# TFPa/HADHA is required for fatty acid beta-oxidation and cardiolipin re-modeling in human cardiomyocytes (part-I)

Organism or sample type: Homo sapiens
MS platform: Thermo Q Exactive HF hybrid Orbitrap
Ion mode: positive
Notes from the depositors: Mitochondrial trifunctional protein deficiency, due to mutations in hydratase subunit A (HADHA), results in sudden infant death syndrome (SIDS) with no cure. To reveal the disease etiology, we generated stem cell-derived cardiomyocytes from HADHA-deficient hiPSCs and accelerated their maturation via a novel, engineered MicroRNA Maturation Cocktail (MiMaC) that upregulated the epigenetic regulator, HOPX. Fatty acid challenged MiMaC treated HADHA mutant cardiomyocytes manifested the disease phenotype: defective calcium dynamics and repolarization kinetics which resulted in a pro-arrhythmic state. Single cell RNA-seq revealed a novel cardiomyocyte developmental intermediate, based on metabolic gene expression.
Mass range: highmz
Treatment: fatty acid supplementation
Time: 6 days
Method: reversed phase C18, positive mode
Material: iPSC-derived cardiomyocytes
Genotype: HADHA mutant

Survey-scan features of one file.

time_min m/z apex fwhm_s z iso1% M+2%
5.09 1915.3318 9.0e4 3 1 100 -
5.09 1633.0783 8.5e4 2 - - -
5.09 1998.3309 8.3e4 4 - - -
5.10 1552.5880 1.1e5 5 - - -
5.10 1993.8550 7.5e4 10 2 148 -
5.10 1717.1188 4.4e4 3 - - -
5.11 1464.0372 4.3e5 4 1 88 44
5.11 1603.0792 4.3e5 2 - - -
5.11 1587.0765 3.3e5 3 - - -
5.11 1496.0470 3.2e5 3 1 120 -
5.11 1537.0499 3.0e5 4 - - -
5.11 1637.0992 3.0e5 4 - - -
5.11 1681.1355 2.6e5 4 - - -
5.11 1639.1089 2.1e5 4 1 69 -
5.11 1683.1433 1.3e5 4 - - -
5.11 1979.8699 1.2e5 5 1 94 92
5.11 1993.3661 1.1e5 2 1 99 -
5.11 1576.6023 1.1e5 6 - - -
5.11 1964.3775 1.1e5 3 - - -
5.11 1976.3478 1.0e5 6 - - -
5.11 1671.1160 9.3e4 7 - - -
5.11 1598.6087 9.2e4 5 - - -
5.11 1980.3646 9.2e4 5 - - -
5.11 1588.6031 8.8e4 2 - - -
5.11 1566.5945 8.7e4 3 1 100 -
5.11 1603.5850 8.7e4 6 1 102 -
5.11 1707.1504 7.6e4 2 - - -
5.11 1601.5702 6.8e4 5 - - -
5.11 1228.8249 6.6e4 2 - - -
5.11 1667.1026 6.5e4 3 - - -
5.11 1638.5873 5.8e4 4 - - -
5.11 1542.5785 5.5e4 4 - - -
5.11 1645.6093 5.1e4 3 - - -
5.12 1703.1320 4.1e5 3 1 90 51
5.12 1632.1168 3.3e5 3 - - -
5.12 1620.0875 3.3e5 3 1 147 -
5.12 1531.0538 3.1e5 2 - - -
5.12 1231.7624 2.9e5 3 1 64 29
5.12 1610.0763 2.7e5 4 1 73 99
5.12 1729.1463 2.5e5 2 1 76 -
5.12 1650.0841 1.8e5 6 1 125 -
5.12 1458.0530 1.7e5 3 1 82 49
5.12 1642.0998 1.5e5 3 1 124 93
5.12 1664.1223 1.4e5 2 1 87 -
5.12 1521.1025 1.2e5 7 - - -
5.12 1727.1263 1.1e5 2 - - -
5.12 1660.0872 1.1e5 6 - - -
5.12 1699.1735 1.1e5 3 1 107 -
5.12 1866.2629 1.0e5 2 1 126 -
5.12 1634.1024 9.8e4 5 - - -
5.12 1612.5891 9.5e4 4 1 81 -
5.12 1983.8746 8.9e4 5 2 138 -
5.12 1609.5819 7.6e4 4 - - -
5.12 1307.8168 7.6e4 5 1 69 -
5.12 1621.5954 7.2e4 6 1 73 -
5.12 1440.0392 7.2e4 2 1 56 -
5.12 1687.1273 7.1e4 2 - - -
5.12 1983.3471 7.0e4 5 1 175 -
5.12 1593.6079 6.9e4 7 - - -
5.12 1217.7919 6.6e4 3 1 91 -
5.12 1996.3673 6.5e4 5 - - -
5.12 1202.3553 6.4e4 3 2 133 -
5.13 1529.1330 2.5e5 2 - - -
5.13 1627.1731 1.7e5 5 - - -
5.13 1649.1407 1.5e5 4 - - -
5.13 1258.7868 9.3e4 6 - - -
5.13 1984.8873 8.0e4 4 1 120 -
5.13 1985.3568 8.0e4 4 1 109 -
5.13 1676.0913 7.9e4 4 - - -
5.13 1944.8553 5.7e4 2 - - -
5.14 1480.0443 6.7e4 3 - - -
5.14 1952.3281 6.3e4 3 - - -
5.14 1647.5835 4.1e4 3 - - -
5.15 1257.7874 1.2e5 5 - - -
5.15 1641.6046 4.8e4 5 1 98 -
5.16 1565.1691 3.1e5 3 - - -
5.16 1540.0678 2.7e5 3 1 83 -
5.16 1610.1749 2.2e5 4 1 81 -
5.16 1568.6025 1.0e5 7 - - -
5.16 1467.0710 9.6e4 5 - - -
5.16 1997.8638 9.5e4 4 - - -
5.16 1991.3767 9.4e4 3 - - -
5.16 1974.3620 9.1e4 5 - - -
5.16 1981.3592 9.0e4 6 - - -
5.16 1988.8679 8.7e4 5 - - -
5.16 1985.3877 8.2e4 5 - - -
5.16 1601.0490 7.6e4 4 - - -
5.16 1980.8882 7.5e4 4 - - -
5.16 1948.3612 7.4e4 2 - - -
5.16 1215.8657 6.6e4 2 - - -
5.16 1967.8762 6.6e4 3 - - -
5.16 1629.5989 6.5e4 6 - - -
5.16 1639.6106 5.0e4 4 - - -
5.16 1594.5752 4.9e4 2 1 130 -
5.16 1499.0677 4.7e4 2 - - -
5.16 1461.1135 3.4e4 1 - - -
5.16 1232.3155 3.3e4 3 - - -
5.17 1583.1569 3.6e5 4 - - -
5.17 1582.1728 3.3e5 3 - - -
5.17 1506.0513 2.2e5 3 1 90 -
5.17 1539.0679 1.8e5 6 - - -
5.17 1646.1209 1.6e5 6 - - -
5.17 1547.1185 1.2e5 4 - - -
5.17 1590.5978 1.2e5 5 - - -
5.17 1577.6176 1.1e5 3 - - -
5.17 1668.1112 1.0e5 6 - - -
5.17 1578.5769 9.9e4 8 - - -
5.17 1279.7814 9.9e4 4 1 95 -
5.17 1963.3668 9.4e4 5 - - -
5.17 1969.8743 9.0e4 2 - - -
5.17 1997.3787 8.0e4 2 1 95 -
5.17 1599.6148 7.7e4 2 - - -
5.17 1958.3787 7.6e4 2 - - -
5.17 1995.8769 7.5e4 5 - - -
5.17 1642.0724 7.5e4 2 - - -
5.17 1203.8660 7.2e4 2 - - -
5.17 1615.5890 6.7e4 5 - - -
5.17 1548.5979 6.6e4 2 - - -
5.17 1983.3779 6.2e4 4 - - -
5.17 1581.6047 6.2e4 3 - - -
5.17 1555.5992 5.9e4 3 1 111 -
5.17 1207.8648 5.5e4 3 - - -
5.17 1570.6080 5.3e4 3 - - -
5.17 1927.8673 4.7e4 2 - - -
5.18 1616.1488 2.2e5 4 1 75 -
5.18 1612.6075 9.3e4 3 - - -
5.18 1617.5916 7.0e4 4 1 94 66
5.18 1637.6011 7.0e4 7 - - -
5.18 1597.5870 6.5e4 3 - - -
5.18 1610.5985 6.5e4 4 - - -
5.18 1601.5935 5.7e4 3 1 83 -
5.18 1939.8650 4.4e4 3 - - -
5.18 1660.1197 4.3e4 2 - - -
5.18 1626.5811 6.6e4 6 1 82 -
5.18 1605.5809 6.5e4 6 1 103 -
5.18 1630.6080 5.6e4 3 - - -
5.18 1233.3184 4.7e4 4 - - -
5.18 1640.5858 4.1e4 6 - - -
5.18 1654.5904 3.8e4 5 - - -
5.19 1685.0864 1.0e5 2 1 150 92
5.19 1283.7938 7.4e4 3 - - -
5.19 1643.6014 6.3e4 4 - - -
5.19 1661.6074 5.7e4 2 - - -
5.20 1663.1157 4.3e5 3 1 110 72
5.20 1679.1337 3.6e5 2 1 86 -
5.20 1485.1356 2.8e5 2 - - -
5.20 1725.1049 2.7e5 2 1 95 -
5.20 1721.1537 1.8e5 4 1 120 66
5.20 1635.1301 1.1e5 2 - - -
5.20 1718.1292 9.4e4 2 1 76 -
5.20 1461.1445 8.9e4 3 - - -
5.20 1743.1310 8.7e4 2 1 107 78
5.20 1747.0884 8.3e4 2 1 134 109
5.20 1689.1291 7.6e4 7 1 113 -
5.20 1652.1961 6.9e4 3 - - -
5.20 1713.1034 4.6e4 2 - - -
5.20 1658.6043 4.3e4 3 - - -
5.20 1688.6004 4.2e4 3 - - -
5.20 1633.5908 3.8e4 2 - - -
5.20 1666.6042 3.6e4 3 - - -
5.20 1240.8334 3.5e4 2 - - -
5.20 1677.0960 3.0e5 3 1 101 -
5.20 1695.1370 1.8e5 5 1 112 58
5.20 1612.1979 1.3e5 3 - - -
5.20 1660.1630 1.2e5 3 1 110 -
5.20 1844.1014 9.4e4 2 1 86 -
5.20 1667.1302 8.2e4 3 - - -
5.21 1261.8142 2.9e5 5 1 81 37
5.21 1822.1053 2.2e5 3 1 102 65
5.21 1826.1448 1.2e5 2 1 99 65
5.21 1692.1174 5.3e4 4 - - -
5.21 1754.1366 4.2e4 3 - - -
5.22 1729.1443 3.9e5 4 1 91 47
5.22 1662.1292 1.2e5 3 - - -
5.22 1506.1431 1.2e5 2 - - -
5.23 1654.2185 3.2e5 3 1 108 53
5.23 1666.1277 1.7e5 4 - - -
5.23 1821.1933 5.6e4 2 - - -
5.24 1557.1701 3.0e5 4 - - -
5.24 1670.2143 2.6e5 5 1 114 62
5.24 1549.2018 2.3e5 3 - - -
5.24 1615.2051 1.7e5 2 - - -
5.24 1617.2230 8.5e4 2 - - -
5.24 1405.1096 1.3e5 3 1 106 -
5.25 1477.6073 1.0e5 3 - - -
5.26 1630.2124 4.2e5 6 1 95 36
5.26 1496.1136 4.1e5 4 - - -
5.26 1563.0757 3.9e5 3 - - -
5.26 1551.2269 3.9e5 3 - - -
5.26 1443.0982 3.4e5 3 - - -
5.26 1398.0292 3.2e5 3 1 95 -
5.26 1449.2634 2.9e5 2 - - -
5.26 1441.0427 1.9e5 2 - - -
5.26 1856.3572 1.3e5 3 - - -
5.27 1556.0915 3.1e5 5 1 92 -
5.27 1854.8641 1.2e5 3 1 180 -
5.28 1498.0505 3.0e5 3 - - -
5.30 1624.1461 3.6e5 2 - - -
5.30 1868.3515 1.8e5 2 - - -
5.30 1857.3577 2.7e5 4 - - -
5.31 1882.3614 1.1e5 5 - - -
5.32 1870.3623 4.0e5 2 1 120 -
5.32 1859.8746 1.6e5 3 - - -
5.33 1424.0473 3.5e5 4 1 71 -
5.33 1859.3665 3.0e5 3 - - -
5.33 1646.2074 3.0e5 3 1 127 -
5.33 1886.3590 2.7e5 3 - - -
5.33 1878.8606 2.6e5 3 1 57 -
5.34 1870.8652 3.4e5 3 2 142 -
5.34 1582.1052 1.6e5 3 1 155 -
5.34 1896.3809 1.6e5 5 - - -
5.34 1903.8837 1.5e5 4 - - -
5.34 1899.8714 1.5e5 4 1 79 -
5.35 1651.1645 2.8e5 6 - - -
5.40 1923.4103 1.6e5 5 2 346 -
5.42 1630.1137 2.2e5 4 - - -
5.42 1924.4432 2.2e5 5 1 116 -
5.43 1947.4229 4.3e5 5 1 70 -
5.45 1971.4362 4.0e5 2 - - -
5.45 1936.4131 3.7e5 3 - - -
5.45 1938.4255 3.5e5 4 - - -
5.45 1937.9347 3.4e5 3 - - -
5.46 1960.4213 3.0e5 5 - - -
5.46 1477.0776 2.8e5 2 - - -
5.46 1952.4198 2.6e5 6 - - -
5.47 1980.4288 3.2e5 3 - - -
5.47 1960.9191 3.2e5 7 1 104 -
5.47 1980.9421 2.9e5 3 - - -
5.47 1629.1768 2.0e5 4 - - -
5.47 1578.6297 1.9e5 7 - - -
5.47 1974.4404 1.7e5 5 2 196 -
5.48 1281.8414 4.2e5 4 - - -
5.48 1500.0726 4.0e5 2 - - -
5.48 1610.2039 3.7e5 4 - - -
5.48 1573.6397 3.5e5 4 - - -
5.48 1615.1617 3.4e5 5 - - -
5.48 1673.2198 3.4e5 4 - - -
5.48 1590.1486 3.4e5 5 - - -
5.48 1482.0680 3.2e5 3 1 92 -
5.48 1971.9249 3.0e5 5 - - -
5.48 1983.4367 3.0e5 3 - - -
5.48 1492.0731 3.0e5 2 - - -
5.48 1967.4387 3.0e5 3 - - -
5.48 1594.6589 2.5e5 3 1 155 96
5.48 1993.9324 2.3e5 4 - - -
5.48 1599.6499 1.8e5 2 - - -
5.49 1585.6541 3.7e5 5 - - -
5.49 1973.9142 3.6e5 4 1 96 -
5.49 1951.4134 3.2e5 5 - - -
5.49 1570.6586 3.1e5 3 1 79 -
5.49 1976.4424 3.0e5 5 - - -
5.49 1965.9307 3.0e5 3 - - -
5.49 1581.6583 2.8e5 4 - - -
5.49 1493.1951 2.8e5 3 - - -
5.49 1948.9123 2.8e5 3 - - -
5.49 1962.4349 2.7e5 3 2 130 -
5.49 1201.3741 2.4e5 3 2 160 -
5.49 1992.4237 2.3e5 3 - - -
5.49 1987.4329 2.2e5 3 - - -
5.49 1928.9012 1.3e5 6 - - -
5.50 1587.6343 2.2e5 5 1 67 73
5.50 1645.1926 1.7e5 3 - - -
5.50 1463.0849 1.1e5 4 - - -
5.51 1452.0869 2.6e5 5 1 84 -
5.51 1576.6267 2.6e5 4 - - -
5.51 1982.4052 1.7e5 2 - - -
5.51 1574.6449 1.5e5 6 - - -
5.51 1934.9006 1.5e5 5 - - -
5.51 1957.9039 1.5e5 3 - - -
5.51 1929.3857 1.4e5 5 - - -
5.51 1579.6255 1.3e5 3 - - -
5.51 1986.4042 1.2e5 6 - - -
5.51 1996.4177 1.1e5 5 - - -
5.52 1346.0924 3.2e5 3 1 72 -
5.52 1980.9060 1.1e5 3 - - -
5.52 1943.4094 1.6e5 2 - - -
5.52 1546.2953 1.6e5 2 - - -
5.52 1591.1114 1.4e5 6 - - -
5.52 1952.3984 1.3e5 5 2 196 -
5.52 1580.5961 9.4e4 4 - - -
5.52 1592.6126 9.3e4 2 - - -
5.53 1935.8924 1.3e5 4 - - -
5.54 1563.6286 1.5e5 5 1 66 -
5.54 1921.8905 1.3e5 4 - - -
5.54 1966.4040 8.2e4 3 - - -
5.54 1559.6205 6.4e4 2 - - -
5.55 1911.8986 2.0e5 2 - - -
5.55 1935.3860 1.8e5 7 - - -
5.55 1930.9004 1.8e5 2 1 77 -
5.55 1925.3972 1.8e5 3 - - -
5.55 1560.6303 1.8e5 2 1 108 -
5.55 1942.4224 1.7e5 3 - - -
5.55 1899.8684 1.7e5 8 - - -
5.55 1901.3755 1.4e5 5 - - -
5.55 1547.6190 1.3e5 2 1 99 -
5.55 1885.3606 1.3e5 4 - - -
5.55 1630.1105 1.2e5 3 1 98 91
5.55 1923.8991 1.2e5 3 1 134 -
5.55 1907.8921 1.2e5 2 - - -
5.55 1538.6062 1.1e5 4 1 106 -
5.55 1491.0586 1.1e5 2 - - -
5.55 1619.1482 1.0e5 3 - - -
5.55 1202.8828 9.7e4 2 - - -
5.55 1418.0491 8.0e4 3 1 74 -
5.55 1531.6069 7.3e4 4 - - -
5.55 1393.0285 6.6e4 4 - - -
5.56 1626.2254 2.8e5 4 - - -
5.56 1937.4027 1.9e5 3 - - -
5.56 1974.3912 1.5e5 3 - - -
5.56 1526.6033 1.3e5 3 1 88 50
5.56 1917.3933 1.2e5 2 - - -
5.56 1551.6141 1.2e5 2 1 118 -
5.56 1466.0516 1.1e5 3 1 143 -
5.56 1215.3908 1.1e5 2 - - -
5.56 1279.8251 9.2e4 2 - - -
5.56 1946.8950 1.2e5 5 1 93 -
5.56 1543.6044 8.0e4 4 - - -
5.56 1879.8530 3.4e4 4 - - -
5.57 1937.8976 1.3e5 5 - - -
5.57 1888.8716 1.2e5 3 1 98 74
5.57 1886.8657 8.3e4 5 - - -
5.57 1876.3569 7.1e4 2 1 166 -
5.58 1901.8722 1.1e5 5 2 119 -
5.58 1913.8737 1.1e5 10 1 106 -
5.58 1891.8626 1.1e5 5 2 160 -
5.58 1889.3576 1.0e5 3 2 117 -
5.58 1534.5950 7.3e4 3 - - -
5.58 1887.3655 6.8e4 5 - - -
5.58 1265.8045 6.2e4 3 - - -
5.58 1871.3554 5.9e4 2 - - -
5.59 1881.3524 2.0e5 2 1 80 79
5.59 1926.3727 1.6e5 6 - - -
5.59 1473.0950 1.4e5 6 1 62 -
5.59 1881.8573 1.3e5 3 2 129 -
5.59 1938.3605 1.2e5 6 1 136 -
5.59 1936.8700 1.2e5 5 - - -
5.59 1966.8733 1.1e5 7 - - -
5.59 1891.3670 1.0e5 4 1 166 -
5.59 1567.5930 9.3e4 4 - - -
5.59 1963.8707 9.0e4 3 1 160 -
5.59 1869.3515 7.3e4 3 - - -
5.59 1508.5759 6.7e4 4 - - -
5.59 1869.8573 6.0e4 3 - - -
5.60 1544.1077 4.2e5 4 1 88 -
5.60 1914.8663 1.6e5 2 2 128 -
5.60 1951.3710 1.6e5 3 1 99 -
5.60 1925.8686 1.4e5 2 1 123 -
5.60 1660.1394 9.3e4 5 - - -
5.60 1965.3523 7.9e4 5 1 117 -
5.61 1436.1281 4.3e5 3 1 96 -
5.61 1567.1574 2.7e5 3 - - -
5.61 1547.5925 2.5e5 6 - - -
5.61 1928.3696 2.2e5 8 2 125 -
5.61 1443.0406 2.1e5 5 - - -
5.61 1558.5850 2.0e5 5 1 82 -
5.61 1536.3930 1.9e5 3 1 102 -
5.61 1934.8699 1.9e5 4 - - -
5.61 1905.3580 1.6e5 4 2 143 -
5.61 1904.8672 1.5e5 8 1 148 -
5.61 1924.3697 1.5e5 6 - - -
5.61 1948.8595 1.4e5 5 - - -
5.61 1900.8646 1.3e5 4 - - -
5.61 1965.3788 1.3e5 3 1 71 -
5.61 1938.8628 1.2e5 5 2 131 -
5.61 1555.5796 1.2e5 7 - - -
5.61 1574.0430 1.2e5 3 - - -
5.61 1951.8750 1.2e5 6 2 138 -
5.61 1958.3804 1.1e5 8 - - -
5.61 1886.3588 9.3e4 3 - - -
5.61 1569.5884 8.8e4 7 - - -
5.61 1959.8485 4.2e4 5 - - -
5.62 1942.3583 4.0e5 4 1 131 -
5.62 1946.8710 1.5e5 5 - - -
5.62 1912.3726 1.3e5 7 - - -
5.63 1896.3741 2.9e5 5 1 62 49
5.63 1512.3212 2.5e5 4 1 100 40
5.63 1954.8767 1.9e5 7 2 130 -
5.63 1575.0486 1.6e5 4 - - -
5.63 1444.0492 1.4e5 3 - - -
5.63 1548.5934 1.3e5 4 - - -
5.63 1960.8653 9.3e4 5 - - -
5.63 1571.5911 9.2e4 4 2 135 -
5.63 1964.3741 8.9e4 6 - - -
5.63 1522.5826 8.3e4 6 - - -
5.64 1944.8809 3.9e5 4 1 49 -
5.64 1630.1797 3.8e5 2 1 85 -
5.64 1944.3742 3.7e5 4 1 81 59
5.64 1493.1482 3.1e5 3 - - -
5.64 1895.8740 3.0e5 5 1 68 68
5.64 1940.8735 2.8e5 5 1 97 -
5.64 1941.3821 2.4e5 5 - - -
5.64 1929.3670 2.2e5 6 2 158 -
5.64 1927.3712 1.9e5 7 - - -
5.64 1546.5852 1.9e5 5 2 205 -
5.64 1927.8688 1.8e5 7 - - -
5.64 1663.1655 1.7e5 3 - - -
5.64 1954.3672 1.7e5 4 1 145 -
5.64 1915.3548 1.5e5 6 - - -
5.64 1936.3636 1.5e5 3 1 80 -
5.64 1924.8709 1.4e5 6 - - -
